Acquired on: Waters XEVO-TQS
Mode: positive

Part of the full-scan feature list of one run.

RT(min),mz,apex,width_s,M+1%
0.84,360.105,3.3e7,13,-
0.84,360.233,3.2e7,13,-
0.84,360.361,3.1e7,13,-
0.84,359.849,2.9e7,13,-
0.84,304.292,2.9e7,16,-
0.84,304.100,2.8e7,13,-
0.84,304.164,2.7e7,13,-
0.84,304.228,2.7e7,13,-
0.84,304.036,2.7e7,13,-
0.84,331.623,2.7e7,13,-
0.84,178.970,2.6e7,22,-
0.84,359.785,2.5e7,16,-
0.84,303.908,2.4e7,13,-
0.84,303.972,2.4e7,13,-
0.84,303.844,2.3e7,13,-
0.84,360.425,2.3e7,13,-
0.84,360.489,2.0e7,13,-
0.84,178.586,1.9e7,19,-
0.84,359.721,1.9e7,16,-
0.84,303.780,1.8e7,13,-
0.84,178.522,1.5e7,28,-
0.84,360.553,1.2e7,25,-
0.84,179.290,1.1e7,28,-
0.84,361.129,1.1e7,25,-
0.90,179.034,2.7e7,19,-
0.90,178.842,2.7e7,19,-
0.90,178.906,2.6e7,16,-
0.90,178.778,2.6e7,19,-
0.90,178.650,2.4e7,19,-
0.90,179.098,2.3e7,19,-
0.90,181.082,2.2e7,22,-
0.90,178.714,2.1e7,25,-
0.90,179.162,2.0e7,25,-
0.90,179.226,1.8e7,22,-
0.95,124.246,2.8e7,32,-
0.95,123.734,2.7e7,35,-
0.95,180.890,2.3e7,54,-
0.95,180.954,2.1e7,54,-
0.95,180.762,1.9e7,60,-
0.95,123.606,1.8e7,35,-
0.95,180.506,1.2e7,16,-
0.95,181.275,1.1e7,47,-
0.95,139.479,9.8e6,41,-
1.27,311.845,1.6e7,22,-
1.27,312.101,1.5e7,28,-
1.27,312.229,1.4e7,28,-
1.27,312.165,1.3e7,19,-
1.27,311.653,1.0e7,19,-
1.27,59.985,1.0e7,51,-
1.32,139.671,1.6e7,60,-
1.32,311.973,1.6e7,28,-
1.32,139.607,1.5e7,51,-
1.32,312.037,1.4e7,25,-
1.32,311.781,1.4e7,22,-
1.32,311.909,1.4e7,28,-
1.32,311.717,1.1e7,54,-
1.32,312.293,9.6e6,22,-
1.37,140.055,2.0e7,60,-
1.37,120.854,1.4e7,25,-
1.37,120.982,1.3e7,25,-
1.37,120.790,1.3e7,25,-
1.37,121.046,1.2e7,25,-
1.37,120.726,1.2e7,25,-
1.37,121.110,1.1e7,25,-
1.37,120.918,1.1e7,25,-
1.37,139.543,1.0e7,60,-
1.37,120.662,9.9e6,25,-
1.42,139.735,1.8e7,51,-
1.42,225.950,1.7e7,28,-
1.42,140.119,1.7e7,60,-
1.42,139.991,1.7e7,54,-
1.42,225.822,1.6e7,25,-
1.42,226.014,1.4e7,28,-
1.42,226.206,1.4e7,28,-
1.42,132.119,1.4e7,63,-
1.48,226.142,1.6e7,32,-
1.48,225.886,1.5e7,25,-
1.48,225.758,1.5e7,28,-
1.48,124.886,1.5e7,25,-
1.48,124.950,1.4e7,25,-
1.48,131.927,1.4e7,63,-
1.48,125.142,1.3e7,25,-
1.48,131.991,1.3e7,41,-
1.48,124.822,1.3e7,32,-
1.48,181.915,1.3e7,35,-
1.48,226.078,1.2e7,28,-
1.48,132.055,1.2e7,44,-
1.48,165.081,1.2e7,28,-
1.48,131.863,1.2e7,70,-
1.48,225.694,1.1e7,25,-
1.48,164.953,1.1e7,32,-
1.48,182.235,1.1e7,41,-
1.48,165.017,1.1e7,25,-
1.48,225.630,1.1e7,25,-
1.48,274.914,1.0e7,35,-
1.48,226.270,9.8e6,22,-
1.48,274.786,9.8e6,38,-
1.53,124.054,3.1e7,28,-
1.53,124.118,3.0e7,28,-
1.53,123.734,2.4e7,28,-
1.53,123.670,2.3e7,22,-
1.53,139.159,1.3e7,32,-
1.53,122.326,1.3e7,35,-
1.53,125.206,1.2e7,35,-
1.53,124.374,1.0e7,19,-
1.53,132.183,1.0e7,66,-
1.53,132.247,9.6e6,22,-
1.58,124.182,3.1e7,28,-
1.58,123.862,2.9e7,28,-
1.58,123.990,2.9e7,28,-
1.58,123.926,2.9e7,25,-
1.58,123.798,2.5e7,28,-
1.58,124.246,2.4e7,28,-
1.58,138.967,1.8e7,25,-
1.58,124.310,1.8e7,22,-
1.58,121.622,1.8e7,32,-
1.58,139.031,1.7e7,32,-
1.58,138.903,1.6e7,35,-
1.58,138.839,1.5e7,32,-
1.58,138.647,1.5e7,25,-
1.58,139.095,1.5e7,35,-
1.58,123.606,1.5e7,28,-
1.58,138.711,1.4e7,32,-
1.58,138.775,1.4e7,28,-
1.58,124.758,1.3e7,32,-
1.58,125.014,1.3e7,35,-
1.58,124.694,1.1e7,32,-
1.58,139.223,1.1e7,22,-
1.58,138.583,1.0e7,25,-
1.58,336.871,9.7e6,47,-
1.64,247.072,6.6e7,16,-
1.64,246.688,6.3e7,16,-
1.64,247.264,4.5e7,16,-
1.64,122.006,3.1e7,32,-
1.64,122.134,3.0e7,32,-
1.64,121.814,3.0e7,32,-
1.64,122.070,3.0e7,35,-
1.64,122.198,2.9e7,32,-
1.64,121.878,2.8e7,32,-
1.64,121.942,2.7e7,35,-
1.64,135.511,2.4e7,28,-
1.64,122.262,2.3e7,32,-
1.64,121.750,2.2e7,35,-
1.64,338.087,2.0e7,32,-
1.64,337.959,1.9e7,28,-
1.64,338.279,1.9e7,25,-
1.64,121.686,1.9e7,38,-
1.64,181.851,1.5e7,35,-
1.64,345.832,1.4e7,25,-
1.64,181.979,1.4e7,35,-
1.64,182.107,1.4e7,35,-
1.64,182.043,1.4e7,44,-
1.64,345.896,1.4e7,25,-
1.64,345.704,1.3e7,28,-
1.64,346.152,1.2e7,28,-
1.64,346.216,1.2e7,25,-
1.64,274.978,1.2e7,38,-
1.64,248.160,1.2e7,16,-
1.64,181.787,1.2e7,38,-
1.64,121.558,1.2e7,32,-
1.64,181.723,1.2e7,32,-
1.64,275.106,1.1e7,44,-
1.64,182.171,1.1e7,35,-
1.64,336.935,1.1e7,51,-
1.64,337.703,1.1e7,38,-
1.64,402.092,1.0e7,16,-
1.64,275.170,9.8e6,41,-
1.64,338.535,9.8e6,44,-
1.64,401.644,9.7e6,16,-
1.64,275.042,9.7e6,35,-
1.64,137.175,9.7e6,44,-
1.69,135.959,8.3e7,25,-
1.69,135.895,8.2e7,28,-
1.69,136.151,8.0e7,25,-
1.69,136.023,7.9e7,28,-
1.69,136.087,7.6e7,28,-
1.69,135.831,7.4e7,25,-
1.69,135.767,7.0e7,28,-
1.69,135.703,7.0e7,28,-
1.69,136.215,6.8e7,25,-
1.69,246.880,6.8e7,16,-
1.69,247.008,6.7e7,16,-
1.69,135.639,6.5e7,25,-
1.69,247.136,6.5e7,13,-
1.69,246.816,6.5e7,16,-
1.69,246.944,6.3e7,16,-
1.69,246.752,5.8e7,16,-
1.69,247.200,5.6e7,16,-
1.69,246.624,5.1e7,19,-
1.69,136.279,5.1e7,25,-
1.69,135.575,5.0e7,28,-
1.69,246.560,4.4e7,16,-
1.69,247.328,2.9e7,16,-
1.69,246.496,2.6e7,13,-
1.69,136.343,2.3e7,32,-
1.69,338.151,2.2e7,22,-
1.69,337.895,2.0e7,25,-
1.69,338.023,2.0e7,32,-
1.69,338.215,1.9e7,35,-
1.69,337.831,1.8e7,28,-
